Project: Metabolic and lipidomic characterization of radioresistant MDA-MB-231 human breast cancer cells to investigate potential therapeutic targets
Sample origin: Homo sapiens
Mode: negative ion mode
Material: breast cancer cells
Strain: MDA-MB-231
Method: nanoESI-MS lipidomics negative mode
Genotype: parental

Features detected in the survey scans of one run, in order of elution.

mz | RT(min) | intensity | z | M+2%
840.5 | 0.44 | 2.0e3 | - | -
807.3 | 0.44 | 5.5e3 | - | -
883.6 | 0.44 | 3.0e3 | - | -
1062.3 | 0.44 | 2.6e3 | 1 | -
911.6 | 0.44 | 2.0e3 | - | -
616.9 | 0.44 | 5.1e3 | - | -
559.3 | 0.44 | 4.8e3 | - | -
819.4 | 0.44 | 4.0e3 | - | -
632.4 | 0.44 | 3.4e3 | - | -
578.6 | 0.44 | 3.3e3 | - | -
538.6 | 0.44 | 2.9e3 | - | -
620.0 | 0.44 | 2.7e3 | - | -
577.0 | 0.44 | 2.7e3 | - | -
812.4 | 0.44 | 2.5e3 | - | -
846.4 | 0.44 | 2.2e3 | - | -
656.1 | 0.44 | 2.1e3 | - | -
551.7 | 0.44 | 3.2e3 | - | -
1041.4 | 0.44 | 3.1e3 | 1 | -
1012.5 | 0.44 | 3.0e3 | 1 | -
639.6 | 0.44 | 2.6e3 | - | -
509.7 | 0.44 | 2.4e3 | - | -
507.1 | 0.44 | 2.3e3 | - | -
649.2 | 0.44 | 2.3e3 | - | -
619.0 | 0.44 | 2.2e3 | - | -
721.5 | 0.44 | 2.2e3 | - | -
865.5 | 0.44 | 2.2e3 | 1 | -
619.1 | 0.45 | 2.5e3 | - | -
835.0 | 0.45 | 2.3e3 | - | -
836.5 | 0.45 | 4.4e3 | - | -
757.8 | 0.45 | 3.7e3 | - | -
567.6 | 0.45 | 3.2e3 | - | -
1038.9 | 0.45 | 3.1e3 | - | -
615.0 | 0.45 | 2.9e3 | - | -
549.1 | 0.45 | 2.9e3 | - | -
575.7 | 0.45 | 2.7e3 | - | -
1012.5 | 0.45 | 2.5e3 | 1 | -
1085.3 | 0.45 | 2.3e3 | - | -
612.3 | 0.45 | 5.2e3 | - | -
600.2 | 0.45 | 3.8e3 | - | -
719.6 | 0.45 | 3.4e3 | - | -
559.9 | 0.45 | 3.4e3 | - | -
631.1 | 0.45 | 2.6e3 | - | -
783.3 | 0.45 | 2.5e3 | - | -
1043.0 | 0.45 | 2.2e3 | 1 | -
843.4 | 0.45 | 2.2e3 | - | -
569.2 | 0.45 | 3.3e3 | - | -
804.4 | 0.45 | 2.6e3 | - | -
1037.4 | 0.45 | 2.3e3 | 1 | -
622.8 | 0.45 | 2.3e3 | - | -
838.5 | 0.45 | 2.0e3 | - | -
656.4 | 0.45 | 2.0e3 | - | -
1088.6 | 0.45 | 2.0e3 | - | -
534.3 | 0.45 | 3.7e3 | - | -
601.0 | 0.45 | 2.5e3 | - | -
778.5 | 0.45 | 2.5e3 | - | -
719.7 | 0.45 | 2.5e3 | - | -
815.5 | 0.45 | 2.2e3 | - | -
638.1 | 0.45 | 2.2e3 | - | -
1030.9 | 0.45 | 2.1e3 | - | -
659.1 | 0.45 | 2.1e3 | - | -
790.4 | 0.46 | 4.9e3 | - | -
580.8 | 0.46 | 4.1e3 | - | -
861.7 | 0.46 | 3.6e3 | - | -
613.7 | 0.46 | 3.1e3 | - | -
630.8 | 0.46 | 3.1e3 | - | -
1014.9 | 0.46 | 2.6e3 | - | -
792.4 | 0.46 | 2.5e3 | - | -
540.5 | 0.46 | 2.5e3 | - | -
1026.6 | 0.46 | 2.2e3 | - | -
609.6 | 0.46 | 4.3e3 | - | -
558.4 | 0.46 | 4.2e3 | - | -
580.2 | 0.46 | 3.8e3 | - | -
615.4 | 0.46 | 3.6e3 | - | -
804.4 | 0.46 | 2.5e3 | - | -
1039.6 | 0.46 | 3.0e3 | - | -
749.5 | 0.46 | 2.8e3 | - | -
716.6 | 0.46 | 2.5e3 | 1 | -
512.1 | 0.46 | 2.3e3 | - | -
732.4 | 0.46 | 2.1e3 | - | -
611.2 | 0.46 | 5.5e3 | - | -
808.3 | 0.46 | 5.2e3 | - | -
607.2 | 0.46 | 4.1e3 | - | -
784.8 | 0.46 | 3.6e3 | - | -
864.6 | 0.46 | 3.5e3 | - | -
762.5 | 0.46 | 3.4e3 | - | -
1066.8 | 0.46 | 3.3e3 | - | -
1069.3 | 0.46 | 2.8e3 | 1 | -
862.8 | 0.46 | 2.7e3 | - | -
816.4 | 0.46 | 2.7e3 | - | -
1042.0 | 0.46 | 2.5e3 | - | -
642.5 | 0.46 | 2.3e3 | 1 | -
1088.8 | 0.46 | 2.3e3 | - | -
766.6 | 0.46 | 2.2e3 | - | -
884.6 | 0.46 | 2.1e3 | - | -
886.6 | 0.46 | 5.1e3 | - | -
549.6 | 0.46 | 3.1e3 | - | -
1013.5 | 0.46 | 2.5e3 | - | -
842.5 | 0.46 | 2.4e3 | - | -
818.4 | 0.47 | 4.8e3 | - | -
582.0 | 0.47 | 4.0e3 | - | -
640.0 | 0.47 | 3.0e3 | - | -
805.6 | 0.47 | 2.8e3 | - | -
589.3 | 0.47 | 2.7e3 | - | -
641.1 | 0.47 | 2.6e3 | - | -
1061.8 | 0.47 | 2.5e3 | - | -
626.4 | 0.47 | 2.5e3 | - | -
889.4 | 0.47 | 2.4e3 | - | -
592.9 | 0.47 | 2.3e3 | - | -
814.4 | 0.47 | 2.2e3 | - | -
1058.3 | 0.47 | 2.1e3 | - | -
810.0 | 0.47 | 3.9e3 | - | -
1064.6 | 0.47 | 3.4e3 | - | -
606.5 | 0.47 | 3.2e3 | - | -
844.6 | 0.47 | 2.9e3 | - | -
512.0 | 0.47 | 2.8e3 | - | -
821.6 | 0.47 | 2.5e3 | - | -
622.3 | 0.47 | 2.5e3 | - | -
1036.7 | 0.47 | 2.3e3 | - | -
567.2 | 0.47 | 4.9e3 | - | -
722.5 | 0.47 | 3.5e3 | - | -
862.7 | 0.47 | 2.8e3 | - | -
764.5 | 0.47 | 2.4e3 | - | -
817.5 | 0.47 | 2.1e3 | - | -
888.8 | 0.47 | 4.5e3 | - | -
618.1 | 0.47 | 3.5e3 | - | -
775.6 | 0.47 | 2.9e3 | - | -
837.7 | 0.47 | 2.8e3 | - | -
624.2 | 0.47 | 2.7e3 | - | -
576.7 | 0.47 | 2.6e3 | - | -
654.4 | 0.47 | 2.0e3 | - | -
484.1 | 0.47 | 2.0e3 | - | -
718.6 | 0.48 | 5.2e3 | - | -
616.9 | 0.48 | 3.6e3 | - | -
548.4 | 0.48 | 2.6e3 | - | -
642.3 | 0.48 | 2.5e3 | - | -
846.6 | 0.48 | 2.5e3 | - | -
634.8 | 0.48 | 2.4e3 | - | -
621.1 | 0.48 | 2.3e3 | - | -
888.6 | 0.48 | 5.0e3 | - | -
622.1 | 0.48 | 2.6e3 | - | -
883.7 | 0.48 | 2.6e3 | - | -
551.7 | 0.48 | 2.3e3 | - | -
909.6 | 0.48 | 2.0e3 | - | -
560.6 | 0.48 | 5.5e3 | - | -
626.2 | 0.48 | 3.3e3 | - | -
833.5 | 0.48 | 3.3e3 | - | -
588.2 | 0.48 | 4.3e3 | - | -
580.2 | 0.48 | 4.3e3 | - | -
812.5 | 0.48 | 2.7e3 | - | -
640.8 | 0.48 | 2.5e3 | - | -
832.8 | 0.48 | 2.5e3 | - | -
811.6 | 0.48 | 2.4e3 | 1 | -
592.7 | 0.48 | 2.3e3 | - | -
636.0 | 0.48 | 2.0e3 | - | -
559.3 | 0.48 | 5.4e3 | - | -
598.1 | 0.48 | 3.6e3 | - | -
633.1 | 0.48 | 3.3e3 | - | -
776.6 | 0.48 | 3.0e3 | - | -
606.1 | 0.48 | 3.0e3 | - | -
1064.9 | 0.48 | 2.8e3 | - | -
628.2 | 0.48 | 2.3e3 | - | -
1090.6 | 0.48 | 2.1e3 | - | -
593.4 | 0.49 | 4.9e3 | - | -
612.3 | 0.49 | 4.9e3 | - | -
806.3 | 0.49 | 3.0e3 | - | -
722.6 | 0.49 | 2.8e3 | - | -
618.4 | 0.49 | 2.7e3 | - | -
1095.4 | 0.49 | 2.3e3 | 1 | -
1061.1 | 0.49 | 2.3e3 | 1 | -
1013.6 | 0.49 | 2.0e3 | - | -
578.3 | 0.49 | 5.3e3 | - | -
818.6 | 0.49 | 4.9e3 | - | -
560.1 | 0.49 | 4.9e3 | - | -
583.4 | 0.49 | 4.6e3 | - | -
833.7 | 0.49 | 3.1e3 | - | -
582.3 | 0.49 | 5.2e3 | - | -
567.0 | 0.49 | 5.1e3 | - | -
835.3 | 0.49 | 4.3e3 | - | -
615.1 | 0.49 | 3.3e3 | - | -
638.2 | 0.49 | 2.5e3 | - | -
746.6 | 0.49 | 2.4e3 | - | -
745.6 | 0.49 | 2.4e3 | - | -
809.3 | 0.49 | 3.8e3 | - | -
569.2 | 0.49 | 3.7e3 | - | -
567.5 | 0.49 | 3.3e3 | - | -
642.1 | 0.49 | 3.1e3 | - | -
577.5 | 0.49 | 3.0e3 | - | -
539.8 | 0.49 | 2.6e3 | - | -
749.7 | 0.49 | 2.2e3 | - | -
773.8 | 0.49 | 2.2e3 | - | -
1016.7 | 0.49 | 2.2e3 | - | -
623.7 | 0.49 | 2.1e3 | - | -
792.7 | 0.49 | 2.0e3 | - | -
873.7 | 0.49 | 2.0e3 | - | -
575.3 | 0.49 | 2.0e3 | - | -
567.9 | 0.49 | 5.5e3 | 1 | -
592.1 | 0.49 | 5.3e3 | - | -
838.4 | 0.49 | 3.1e3 | - | -
810.7 | 0.49 | 3.0e3 | - | -
1066.0 | 0.49 | 2.9e3 | - | -
